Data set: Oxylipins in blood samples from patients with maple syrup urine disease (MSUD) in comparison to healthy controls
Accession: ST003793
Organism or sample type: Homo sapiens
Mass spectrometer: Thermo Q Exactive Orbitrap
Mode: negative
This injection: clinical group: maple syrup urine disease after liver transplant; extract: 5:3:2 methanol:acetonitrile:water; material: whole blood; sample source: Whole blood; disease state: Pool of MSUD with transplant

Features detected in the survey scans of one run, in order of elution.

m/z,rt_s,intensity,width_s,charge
762.420,284,7.2e4,8,-
696.408,284,6.9e4,4,-
698.389,284,5.6e4,8,-
594.282,285,4.7e5,3,-
235.170,285,2.5e5,3,1
271.228,285,1.8e5,4,1
636.352,285,1.1e5,4,1
498.380,285,1.0e5,3,1
662.270,285,7.7e4,3,-
668.378,285,6.7e4,5,-
538.315,285,6.1e4,3,-
309.280,285,6.1e4,3,-
663.275,285,5.9e4,2,-
754.451,285,5.7e4,10,-
552.274,285,5.6e4,3,-
284.223,286,6.8e4,3,-
664.384,286,3.1e5,3,1
694.394,286,2.3e5,4,1
505.354,286,6.1e4,9,-
680.378,286,1.3e5,8,1
738.380,286,6.5e4,3,-
502.295,287,3.9e5,3,1
676.306,287,2.9e5,3,1
592.296,287,2.3e5,3,1
339.291,287,1.5e5,3,1
612.261,287,1.4e5,3,1
670.290,287,1.3e5,3,1
598.290,287,1.0e5,3,1
737.418,287,9.7e4,3,1
624.293,287,5.8e4,3,-
135.084,287,5.6e4,3,-
654.310,287,1.6e5,3,1
415.322,287,1.3e5,3,1
461.328,287,1.2e5,4,1
554.289,287,1.2e5,3,1
447.064,287,1.2e5,3,1
584.357,287,9.1e4,3,1
523.364,287,7.9e4,3,-
678.363,287,7.0e4,10,-
704.379,287,6.0e4,12,-
345.211,287,5.8e4,5,-
720.446,288,1.3e5,3,1
323.259,288,1.2e5,5,1
580.320,288,9.3e4,3,1
658.334,289,1.9e5,3,1
464.278,289,1.8e5,3,1
751.434,289,1.8e5,3,1
223.028,289,1.1e5,4,-
321.244,289,1.0e5,3,-
531.274,289,9.4e4,3,-
722.426,289,6.0e4,8,-
377.273,289,2.7e5,99,-
239.059,289,2.0e5,3,-
546.284,289,1.4e5,3,1
325.217,289,1.4e5,3,1
614.347,289,1.3e5,3,1
243.196,289,1.1e5,3,-
720.410,289,1.0e5,5,1
622.337,289,2.6e5,3,1
479.338,289,9.4e4,6,1
434.268,289,9.4e4,8,-
537.416,289,8.7e4,3,1
678.399,290,1.0e5,6,1
307.213,290,1.3e5,3,-
323.190,290,1.2e5,4,-
676.345,290,1.0e5,3,1
267.158,290,9.3e4,3,-
518.250,290,7.3e4,2,-
594.342,290,4.6e5,3,1
592.326,290,2.5e5,3,1
580.341,290,2.4e5,3,1
606.342,290,1.9e5,4,1
788.509,290,1.4e5,12,1
392.257,290,1.2e5,3,1
406.273,290,1.1e5,3,1
542.289,290,9.3e4,2,-
706.394,290,9.0e4,13,-
422.268,290,8.1e4,4,-
626.369,290,7.4e4,3,-
481.235,290,7.3e4,3,-
674.368,290,7.3e4,4,1
708.446,290,7.1e4,3,-
550.352,290,6.3e4,2,-
736.441,290,5.9e4,11,-
335.190,290,5.9e4,3,-
692.379,290,5.7e4,6,-
624.352,291,3.7e5,4,1
623.164,291,1.0e5,3,1
642.362,291,7.9e4,4,-
436.284,291,6.9e4,4,-
158.977,292,3.5e5,2,-
249.149,292,1.8e5,4,1
694.430,292,9.1e4,3,1
520.266,292,5.1e5,3,1
447.064,292,2.8e5,3,1
507.273,292,2.1e5,3,1
463.343,292,2.0e5,4,1
481.353,292,2.0e5,3,1
634.334,292,1.8e5,3,1
393.172,292,1.1e5,3,-
512.336,292,8.1e4,3,-
225.007,292,7.9e4,3,-
724.441,292,7.8e4,4,-
588.255,292,7.7e4,2,-
578.310,292,7.5e4,3,-
556.318,292,1.0e5,2,-
257.212,292,9.9e4,3,-
506.324,292,8.9e4,2,-
183.012,292,7.1e4,7,-
178.887,292,7.0e4,103,-
676.306,293,3.1e5,5,1
634.373,293,2.0e5,6,1
598.290,293,1.1e5,5,-
688.383,293,6.1e4,14,1
200.939,293,5.6e4,106,-
100.932,293,5.2e5,191,-
612.260,293,2.2e5,4,-
692.415,293,2.2e5,3,1
139.006,293,1.2e5,108,-
593.298,293,1.1e5,4,-
101.932,293,9.6e4,9,-
655.311,293,9.3e4,4,-
504.274,293,9.1e4,2,-
583.336,293,6.3e4,4,-
691.001,293,6.2e4,30,-
588.332,293,6.0e4,6,-
650.368,293,2.0e5,6,1
482.315,293,1.4e5,4,-
204.940,293,1.2e5,120,-
201.940,293,8.5e4,112,-
233.154,293,8.1e4,5,-
496.268,294,2.2e5,3,1
557.320,294,1.3e5,4,-
135.334,294,5.7e4,3,-
654.310,294,2.5e5,4,-
552.294,294,2.5e5,3,1
135.084,294,2.1e5,3,-
636.386,294,1.1e5,4,1
369.301,294,9.6e4,3,-
613.263,294,8.1e4,4,-
224.069,294,8.0e4,3,-
394.273,294,7.6e4,4,-
588.308,294,6.9e4,3,-
592.296,295,3.5e5,4,-
571.288,295,3.5e5,4,1
460.284,295,2.9e5,3,1
572.337,295,2.6e5,7,1
584.356,295,1.7e5,4,1
239.165,295,1.3e5,2,-
271.228,295,1.1e5,4,-
495.747,295,9.0e4,3,-
632.357,295,2.2e5,5,1
670.290,295,1.3e5,5,-
648.350,295,1.2e5,5,1
700.385,295,6.2e4,5,-
702.398,295,6.2e4,5,1
554.288,295,6.1e4,3,-
457.236,295,4.7e5,4,1
325.275,295,4.7e5,3,1
546.283,295,3.6e5,5,1
422.268,295,1.4e5,3,1
656.378,295,1.3e5,7,1
580.326,295,9.1e4,4,1
319.264,295,7.0e4,3,-
624.292,295,6.9e4,4,-
718.430,295,6.8e4,8,1
476.278,296,2.3e5,4,-
704.414,296,7.7e4,7,-
367.216,296,5.9e4,4,-
341.270,296,7.1e4,5,-
299.259,297,2.8e5,3,-
668.415,297,1.2e5,3,1
618.340,297,1.0e5,4,-
437.327,297,7.4e4,5,-
706.356,297,5.7e4,4,-
536.300,297,3.4e5,4,1
269.212,297,3.2e5,3,1
621.305,297,2.1e5,4,1
652.383,297,1.8e5,4,1
698.425,297,1.4e5,5,1
570.284,297,1.3e5,3,-
664.384,297,1.3e5,8,-
685.321,297,1.3e5,3,1
734.425,297,8.2e4,5,1
718.393,297,8.0e4,3,-
722.383,297,7.7e4,3,1
319.228,297,7.5e4,3,-
437.191,297,7.3e4,2,-
389.270,297,7.2e4,15,-
249.186,297,7.0e4,3,-
748.440,297,6.1e4,9,-
554.310,297,6.1e4,3,-
225.186,297,2.2e5,3,-
706.430,297,1.5e5,3,1
720.446,297,1.3e5,3,1
434.268,297,9.8e4,4,-
676.383,297,6.5e4,8,-
424.284,297,6.4e4,3,-
691.402,297,5.8e4,4,-
433.236,298,4.0e5,3,1
